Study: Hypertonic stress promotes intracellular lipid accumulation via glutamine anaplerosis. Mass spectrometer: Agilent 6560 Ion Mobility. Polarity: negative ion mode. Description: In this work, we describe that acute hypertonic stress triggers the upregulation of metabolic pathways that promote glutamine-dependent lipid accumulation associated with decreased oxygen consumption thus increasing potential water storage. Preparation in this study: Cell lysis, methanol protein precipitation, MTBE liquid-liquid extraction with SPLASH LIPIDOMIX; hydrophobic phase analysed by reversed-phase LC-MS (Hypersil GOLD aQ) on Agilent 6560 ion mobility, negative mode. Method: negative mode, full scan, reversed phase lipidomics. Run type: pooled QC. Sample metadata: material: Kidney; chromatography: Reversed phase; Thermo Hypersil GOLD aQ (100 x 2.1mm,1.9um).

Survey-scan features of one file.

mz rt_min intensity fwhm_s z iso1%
893.057 14.92 8.5e3 64 - -
975.062 14.92 8.3e3 13 - -
965.059 14.92 8.0e3 22 - -
951.060 14.92 7.9e3 14 - -
808.664 14.94 2.2e4 9 1 53
280.998 14.94 1.5e4 39 - -
863.783 14.94 1.3e4 92 - -
535.023 14.94 1.2e4 36 - -
244.985 14.94 1.2e4 27 - -
579.536 14.94 1.1e4 34 - -
793.046 14.94 1.1e4 42 - -
245.001 14.94 1.0e4 14 - -
565.554 14.94 1.0e4 34 - -
820.747 14.94 9.9e3 41 - -
459.018 14.94 9.8e3 46 - -
271.191 14.94 9.7e3 22 - -
393.009 14.94 9.6e3 42 - -
887.054 14.94 9.5e3 35 - -
963.852 14.94 9.1e3 7 - -
921.816 14.94 9.1e3 5 - -
607.567 14.94 8.7e3 6 - -
921.057 14.94 8.4e3 31 - -
937.061 14.94 8.2e3 17 - -
865.780 14.94 8.1e3 12 - -
945.059 14.94 7.9e3 36 - -
866.591 14.95 2.3e4 11 1 50
896.648 14.95 2.0e4 8 1 62
922.659 14.95 1.6e4 7 1 64
640.588 14.95 1.3e4 4 - -
877.784 14.95 1.2e4 70 - -
875.799 14.95 1.1e4 47 - -
755.045 14.95 1.1e4 28 - -
329.004 14.95 1.1e4 35 - -
859.775 14.95 1.0e4 23 - -
295.000 14.95 9.8e3 12 - -
859.054 14.95 9.6e3 23 - -
879.056 14.95 9.1e3 35 - -
915.058 14.95 8.9e3 37 - -
279.002 14.95 8.7e3 21 - -
923.057 14.95 8.3e3 22 - -
957.061 14.95 8.1e3 31 - -
947.845 14.95 7.9e3 5 - -
975.853 14.95 7.8e3 8 - -
933.820 14.95 7.8e3 10 - -
847.778 14.97 1.7e4 99 1 55
807.741 14.97 1.6e4 40 1 64
531.018 14.97 1.2e4 55 - -
833.763 14.97 1.2e4 17 - -
759.721 14.97 1.1e4 17 - -
242.988 14.97 1.1e4 44 - -
507.021 14.97 1.1e4 49 - -
831.770 14.97 1.0e4 17 - -
919.821 14.97 1.0e4 65 - -
347.007 14.97 9.7e3 19 - -
267.000 14.97 9.6e3 9 - -
913.059 14.97 9.5e3 24 - -
861.054 14.97 9.4e3 42 - -
209.003 14.97 9.3e3 25 - -
891.055 14.97 8.9e3 38 - -
313.238 14.97 8.7e3 6 - -
911.057 14.97 8.6e3 26 - -
790.736 14.97 8.5e3 19 - -
935.823 14.97 8.4e3 5 - -
961.845 14.97 8.4e3 6 - -
969.061 14.97 7.7e3 12 - -
495.018 14.99 1.3e4 53 - -
905.813 14.99 1.2e4 74 - -
375.005 14.99 1.1e4 50 - -
317.003 14.99 1.1e4 44 - -
385.010 14.99 1.1e4 48 - -
403.013 14.99 1.0e4 50 - -
231.004 14.99 1.0e4 16 - -
283.004 14.99 9.8e3 10 - -
263.003 14.99 9.7e3 17 - -
905.057 14.99 8.8e3 35 - -
894.944 14.99 8.5e3 12 - -
259.118 14.99 8.5e3 11 - -
961.063 14.99 8.4e3 13 - -
963.063 14.99 7.9e3 8 - -
229.144 14.99 7.8e3 27 - -
330.999 15.00 1.4e4 46 - -
299.000 15.00 1.3e4 48 - -
254.987 15.00 1.2e4 13 - -
247.000 15.00 1.1e4 37 - -
387.012 15.00 1.1e4 35 - -
559.027 15.00 1.1e4 55 - -
335.005 15.00 1.1e4 41 - -
353.007 15.00 1.1e4 45 - -
523.021 15.00 1.1e4 63 - -
821.050 15.00 1.0e4 45 - -
1044.931 15.00 1.0e4 35 - -
407.010 15.00 1.0e4 45 - -
255.004 15.00 9.7e3 8 - -
315.006 15.00 9.7e3 20 - -
917.820 15.00 9.6e3 33 - -
327.003 15.00 9.5e3 16 - -
180.990 15.00 9.3e3 23 - -
1144.927 15.00 9.3e3 35 - -
895.056 15.00 9.3e3 29 - -
929.060 15.00 8.7e3 24 - -
925.058 15.00 8.6e3 26 - -
162.983 15.00 8.0e3 12 - -
689.679 15.02 2.4e4 13 1 56
936.667 15.02 2.2e4 10 1 55
239.059 15.02 2.0e4 6 - -
165.040 15.02 1.7e4 6 - -
313.078 15.02 1.4e4 4 - -
381.003 15.02 1.3e4 67 - -
447.020 15.02 1.2e4 16 - -
305.005 15.02 1.2e4 24 - -
289.007 15.02 1.1e4 42 - -
192.991 15.02 1.1e4 44 - -
571.028 15.02 1.1e4 50 - -
1194.922 15.02 1.1e4 48 - -
264.991 15.02 1.0e4 8 - -
667.036 15.02 1.0e4 60 - -
425.012 15.02 1.0e4 43 - -
931.058 15.02 8.4e3 21 - -
987.061 15.02 8.3e3 13 - -
949.060 15.02 8.1e3 16 - -
286.998 15.04 1.4e4 21 - -
515.020 15.04 1.2e4 44 - -
274.999 15.04 1.1e4 19 - -
633.033 15.04 1.1e4 62 - -
641.034 15.04 1.1e4 63 - -
785.048 15.04 9.8e3 63 - -
292.998 15.04 9.4e3 23 - -
881.055 15.04 8.7e3 50 - -
917.057 15.04 8.4e3 24 - -
943.059 15.04 8.3e3 15 - -
927.061 15.04 8.3e3 15 - -
477.019 15.05 1.2e4 64 - -
371.010 15.05 1.2e4 52 - -
379.009 15.05 1.2e4 44 - -
272.997 15.05 8.7e3 15 - -
273.015 15.05 8.7e3 8 - -
216.991 15.05 8.4e3 9 - -
219.004 15.05 7.9e3 7 - -
321.007 15.07 1.1e4 48 - -
409.012 15.07 1.1e4 19 - -
770.606 15.09 2.3e4 13 1 45
581.019 15.09 8.7e3 12 - -
810.601 15.10 9.7e3 7 - -
1566.236 15.12 2.0e4 8 1 91
804.751 15.12 1.8e4 26 - -
836.623 15.12 1.3e4 17 - -
1618.272 15.14 2.2e4 9 1 109
676.625 15.14 2.1e4 7 1 67
369.003 15.14 9.1e3 8 - -
609.557 15.14 8.2e3 15 - -
747.706 15.14 7.9e3 11 - -
691.680 15.15 1.6e4 14 - -
624.592 15.15 1.5e4 6 - -
1634.289 15.17 2.2e4 10 1 80
1660.290 15.17 1.4e4 9 1 103
889.827 15.17 1.4e4 130 1 61
822.637 15.19 1.3e4 20 - -
692.696 15.19 8.1e3 6 - -
993.648 15.19 8.1e3 10 - -
874.665 15.20 2.2e4 7 1 54
954.637 15.20 1.1e4 20 1 61
185.081 15.20 7.6e3 12 - -
928.627 15.22 2.1e4 17 1 64
1579.265 15.22 1.1e4 8 1 93
896.674 15.22 8.4e3 13 - -
975.857 15.22 7.8e3 12 - -
1647.317 15.24 2.1e4 10 1 91
728.640 15.24 1.8e4 6 1 46
848.649 15.25 2.3e4 19 1 69
771.636 15.25 2.1e4 14 1 55
812.617 15.25 1.6e4 12 1 53
535.545 15.25 1.3e4 26 - -
817.767 15.25 1.0e4 31 - -
874.669 15.27 1.7e4 16 1 68
773.737 15.27 1.5e4 26 1 56
786.605 15.30 1.1e4 6 - -
1530.214 15.30 1.0e4 5 1 88
1556.232 15.30 8.7e3 4 1 96
850.601 15.32 1.6e4 8 1 55
1595.276 15.32 1.4e4 9 1 121
862.790 15.32 9.7e3 42 - -
1506.294 15.33 9.5e3 4 - -
709.610 15.35 1.8e4 10 1 52
682.591 15.35 1.7e4 9 - -
1404.206 15.35 1.7e4 6 1 100
1479.277 15.37 1.5e4 6 1 101
734.709 15.37 1.2e4 18 - -
273.014 15.37 1.1e4 4 - -
129.019 15.37 9.7e3 14 - -
810.635 15.38 2.1e4 14 1 50
336.998 15.38 9.8e3 5 - -
173.045 15.38 8.9e3 18 - -
963.854 15.38 8.3e3 17 - -
961.857 15.38 7.9e3 28 - -
718.634 15.40 1.8e4 9 1 64
656.575 15.40 1.6e4 6 - -
1380.202 15.40 1.2e4 5 - -
1572.275 15.42 1.8e4 14 1 62
1545.256 15.42 1.6e4 13 1 81
313.078 15.42 9.7e3 4 - -
